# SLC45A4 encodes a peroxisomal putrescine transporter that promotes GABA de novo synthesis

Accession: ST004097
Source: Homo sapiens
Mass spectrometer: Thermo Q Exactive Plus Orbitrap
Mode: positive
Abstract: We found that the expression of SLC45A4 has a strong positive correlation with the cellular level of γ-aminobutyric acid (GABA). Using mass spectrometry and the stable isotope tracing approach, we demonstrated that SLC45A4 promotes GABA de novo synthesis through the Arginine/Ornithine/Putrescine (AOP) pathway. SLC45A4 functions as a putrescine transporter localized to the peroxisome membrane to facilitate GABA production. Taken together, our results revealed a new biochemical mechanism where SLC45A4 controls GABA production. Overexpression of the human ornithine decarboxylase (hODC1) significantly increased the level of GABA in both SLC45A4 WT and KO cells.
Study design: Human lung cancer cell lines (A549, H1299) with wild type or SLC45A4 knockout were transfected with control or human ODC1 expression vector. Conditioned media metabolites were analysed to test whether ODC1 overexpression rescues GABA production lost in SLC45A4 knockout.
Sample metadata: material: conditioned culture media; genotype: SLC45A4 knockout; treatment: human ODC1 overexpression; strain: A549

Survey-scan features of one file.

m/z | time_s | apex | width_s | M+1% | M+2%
228.159 | 1077 | 4.1e4 | 20 | - | -
384.326 | 1077 | 5.2e4 | 10 | - | -
244.227 | 1078 | 6.0e4 | 49 | - | -
186.149 | 1078 | 4.5e4 | 130 | - | -
354.264 | 1078 | 4.4e4 | 6 | - | -
562.344 | 1078 | 3.9e4 | 4 | - | -
441.298 | 1078 | 1.6e5 | 8 | 30 | -
278.211 | 1078 | 5.5e4 | 115 | - | -
344.207 | 1078 | 3.9e4 | 14 | - | -
139.075 | 1078 | 3.8e4 | 19 | - | -
477.369 | 1079 | 6.5e4 | 9 | - | -
198.185 | 1079 | 6.0e4 | 188 | - | -
196.133 | 1079 | 5.2e4 | 37 | - | -
162.091 | 1079 | 5.0e4 | 40 | - | -
276.196 | 1079 | 4.3e4 | 90 | - | -
206.129 | 1079 | 4.2e4 | 13 | - | -
186.953 | 1079 | 4.4e4 | 130 | - | -
493.350 | 1080 | 4.2e4 | 5 | - | -
420.319 | 1080 | 1.4e5 | 8 | - | -
282.118 | 1080 | 4.6e4 | 51 | - | -
365.136 | 1081 | 1.5e5 | 83 | - | -
123.100 | 1081 | 1.4e5 | 34 | - | -
139.095 | 1081 | 4.2e4 | 42 | - | -
203.934 | 1081 | 4.1e4 | 12 | - | -
306.264 | 1081 | 4.1e4 | 16 | - | -
284.331 | 1082 | 4.7e4 | 12 | - | -
130.123 | 1082 | 4.3e4 | 50 | - | -
195.186 | 1082 | 4.0e4 | 17 | - | -
337.105 | 1082 | 1.6e5 | 119 | - | -
552.197 | 1082 | 4.0e4 | 4 | - | -
366.139 | 1082 | 4.0e4 | 5 | - | -
141.041 | 1082 | 3.7e4 | 2 | - | -
240.884 | 1083 | 5.0e4 | 28 | - | -
108.081 | 1083 | 4.3e4 | 26 | - | -
253.191 | 1083 | 3.9e4 | 5 | - | -
123.092 | 1084 | 4.4e4 | 37 | - | -
425.363 | 1084 | 3.9e4 | 5 | - | -
481.317 | 1085 | 4.2e4 | 3 | - | -
447.347 | 1085 | 1.8e5 | 8 | 32 | -
154.123 | 1085 | 7.2e4 | 153 | - | -
469.329 | 1085 | 5.5e4 | 8 | - | -
318.264 | 1085 | 3.7e4 | 9 | - | -
284.295 | 1085 | 3.7e4 | 2 | - | -
244.264 | 1086 | 9.7e4 | 18 | - | -
310.222 | 1086 | 4.1e4 | 5 | - | -
163.983 | 1086 | 4.8e4 | 58 | - | -
156.138 | 1087 | 1.5e5 | 163 | - | -
112.112 | 1087 | 4.2e4 | 36 | - | -
174.149 | 1088 | 5.2e4 | 138 | - | -
253.044 | 1088 | 4.0e4 | 27 | - | -
219.174 | 1089 | 5.5e4 | 28 | - | -
140.107 | 1089 | 3.7e4 | 31 | - | -
200.201 | 1093 | 6.7e4 | 39 | - | -
392.288 | 1094 | 4.0e4 | 19 | - | -
214.253 | 1094 | 4.4e4 | 18 | - | -
368.425 | 1098 | 6.8e4 | 34 | - | -
611.185 | 1098 | 3.9e4 | 8 | - | -
490.426 | 1098 | 3.7e4 | 7 | - | -
172.170 | 1099 | 4.0e4 | 205 | - | -
610.184 | 1099 | 6.8e4 | 10 | - | -
202.180 | 1101 | 1.8e5 | 171 | - | -
664.457 | 1101 | 6.3e4 | 10 | - | -
682.487 | 1102 | 5.3e4 | 10 | - | -
721.507 | 1102 | 1.4e5 | 12 | 59 | -
663.453 | 1102 | 1.3e5 | 12 | - | -
684.203 | 1106 | 1.3e5 | 11 | - | -
685.204 | 1107 | 9.4e4 | 11 | 69 | 36
158.190 | 1109 | 5.1e4 | 34 | - | -
624.236 | 1112 | 4.4e4 | 11 | - | -
649.465 | 1114 | 6.4e4 | 13 | - | -
760.220 | 1117 | 1.0e5 | 14 | - | -
758.222 | 1119 | 1.7e5 | 15 | 76 | -
628.375 | 1119 | 7.5e4 | 15 | 43 | -
299.110 | 1119 | 9.8e4 | 98 | - | -
761.220 | 1119 | 4.9e4 | 13 | - | -
257.190 | 1119 | 4.2e4 | 80 | - | -
357.096 | 1121 | 4.6e4 | 162 | - | -
699.256 | 1122 | 1.0e5 | 17 | 72 | -
698.255 | 1123 | 1.4e5 | 17 | - | -
243.082 | 1126 | 8.4e4 | 175 | - | -
294.206 | 1126 | 1.2e5 | 184 | - | -
210.041 | 1128 | 8.9e4 | 172 | - | -
468.139 | 1128 | 4.0e4 | 67 | - | -
325.212 | 1128 | 3.9e4 | 124 | - | -
396.128 | 1130 | 5.2e4 | 143 | - | -
144.138 | 1130 | 4.1e4 | 74 | - | -
182.190 | 1130 | 1.2e5 | 43 | - | -
470.155 | 1132 | 4.3e4 | 102 | - | -
284.295 | 1132 | 6.7e4 | 111 | - | -
834.239 | 1132 | 6.3e4 | 22 | - | -
195.149 | 1132 | 5.1e4 | 180 | - | -
210.185 | 1132 | 4.0e4 | 197 | - | -
250.180 | 1132 | 3.8e4 | 116 | - | -
832.240 | 1134 | 9.8e4 | 22 | 73 | -
326.196 | 1138 | 4.5e4 | 110 | - | -
144.175 | 1139 | 7.6e4 | 128 | - | -
243.064 | 1139 | 8.0e4 | 128 | - | -
284.185 | 1139 | 4.8e4 | 153 | - | -
161.046 | 1141 | 4.0e4 | 160 | - | -
381.117 | 1142 | 4.4e4 | 112 | - | -
237.159 | 1143 | 6.0e4 | 94 | - | -
217.083 | 1143 | 5.3e4 | 153 | - | -
179.118 | 1143 | 5.0e4 | 173 | - | -
195.113 | 1143 | 9.6e4 | 173 | - | -
126.092 | 1143 | 4.0e4 | 173 | - | -
772.274 | 1144 | 7.8e4 | 30 | - | -
368.064 | 1144 | 4.1e4 | 145 | - | -
186.185 | 1146 | 5.5e4 | 190 | - | -
160.062 | 1146 | 1.3e5 | 149 | - | -
200.057 | 1147 | 4.6e4 | 166 | - | -
256.263 | 1147 | 9.7e4 | 107 | - | -
240.087 | 1147 | 6.6e4 | 155 | - | -
773.274 | 1147 | 5.7e4 | 29 | - | -
302.090 | 1147 | 4.9e4 | 151 | - | -
169.002 | 1150 | 5.6e4 | 133 | - | -
774.272 | 1150 | 4.8e4 | 30 | - | -
266.079 | 1150 | 3.8e4 | 85 | - | -
103.087 | 1154 | 1.0e5 | 143 | - | -
253.191 | 1154 | 3.9e4 | 147 | - | -
386.094 | 1155 | 5.1e4 | 133 | - | -
344.207 | 1155 | 4.6e4 | 149 | - | -
386.074 | 1155 | 4.5e4 | 176 | - | -
272.258 | 1155 | 4.2e4 | 122 | - | -
191.164 | 1157 | 4.5e4 | 164 | - | -
214.036 | 1158 | 4.4e4 | 162 | - | -
115.095 | 1160 | 5.8e4 | 307 | - | -
216.099 | 1160 | 4.3e4 | 149 | - | -
291.253 | 1160 | 4.2e4 | 193 | - | -
178.986 | 1160 | 1.2e5 | 139 | - | -
194.997 | 1161 | 1.2e5 | 149 | - | -
279.074 | 1163 | 1.5e5 | 174 | - | -
180.982 | 1163 | 4.9e4 | 130 | - | -
289.293 | 1164 | 3.8e4 | 180 | - | -
158.056 | 1165 | 5.9e4 | 118 | - | -
216.979 | 1166 | 4.3e4 | 214 | - | -
130.123 | 1166 | 3.9e4 | 104 | - | -
138.030 | 1170 | 1.1e5 | 158 | - | -
241.095 | 1173 | 7.4e4 | 151 | - | -
297.104 | 1175 | 3.7e4 | 122 | - | -
264.144 | 1175 | 4.3e4 | 185 | - | -
270.073 | 1180 | 7.3e4 | 166 | - | -
198.062 | 1180 | 5.1e4 | 104 | - | -
207.018 | 1182 | 1.5e5 | 146 | - | -
214.984 | 1182 | 1.0e5 | 221 | - | -
113.035 | 1182 | 4.4e4 | 144 | - | -
550.629 | 1183 | 9.5e4 | 43 | - | -
215.125 | 1183 | 9.9e4 | 139 | - | -
173.078 | 1187 | 1.6e5 | 139 | - | -
217.106 | 1189 | 8.4e4 | 5 | - | -
551.632 | 1193 | 4.0e4 | 45 | - | -
103.131 | 1194 | 1.0e5 | 69 | - | -
179.127 | 1196 | 3.8e4 | 106 | - | -
232.066 | 1197 | 4.6e4 | 137 | - | -
178.134 | 1198 | 1.9e5 | 39 | - | -
113.054 | 1202 | 3.9e4 | 99 | - | -
179.056 | 1202 | 3.7e4 | 106 | - | -
309.217 | 1203 | 3.9e4 | 130 | - | -
250.058 | 1204 | 5.9e4 | 126 | - | -
149.084 | 1206 | 4.6e4 | 49 | - | -
116.144 | 1208 | 1.9e5 | 75 | - | -
129.077 | 1210 | 1.2e5 | 83 | - | -
143.118 | 1220 | 8.9e4 | 91 | - | -
183.161 | 1222 | 4.1e4 | 54 | - | -
390.046 | 1226 | 3.8e4 | 77 | - | -
89.116 | 1232 | 1.4e5 | 48 | - | -
102.067 | 1236 | 1.8e5 | 58 | - | -
180.138 | 1237 | 5.2e4 | 87 | - | -
158.131 | 1237 | 3.9e4 | 39 | - | -
158.154 | 1238 | 1.8e5 | 133 | - | -
186.953 | 1265 | 4.0e4 | 72 | - | -
252.171 | 1271 | 7.3e4 | 29 | - | -
116.090 | 1277 | 9.2e4 | 55 | - | -
119.126 | 1282 | 4.9e4 | 39 | - | -
721.506 | 1286 | 4.6e4 | 29 | - | -
236.125 | 1295 | 1.2e5 | 38 | - | -
255.120 | 1295 | 1.1e5 | 25 | - | -
254.136 | 1295 | 1.0e5 | 25 | - | -
117.114 | 1296 | 2.0e5 | 22 | - | -
153.090 | 1296 | 1.5e5 | 21 | - | -
297.202 | 1296 | 4.7e4 | 24 | - | -
179.035 | 1296 | 4.0e4 | 15 | - | -
421.281 | 1297 | 3.9e4 | 58 | - | -
227.187 | 1298 | 1.1e5 | 32 | - | -
180.109 | 1298 | 1.0e5 | 18 | - | -
457.304 | 1298 | 4.0e4 | 79 | - | -
177.143 | 1298 | 3.9e4 | 34 | - | -
253.175 | 1299 | 1.2e5 | 34 | - | -
155.087 | 1299 | 4.6e4 | 20 | - | -
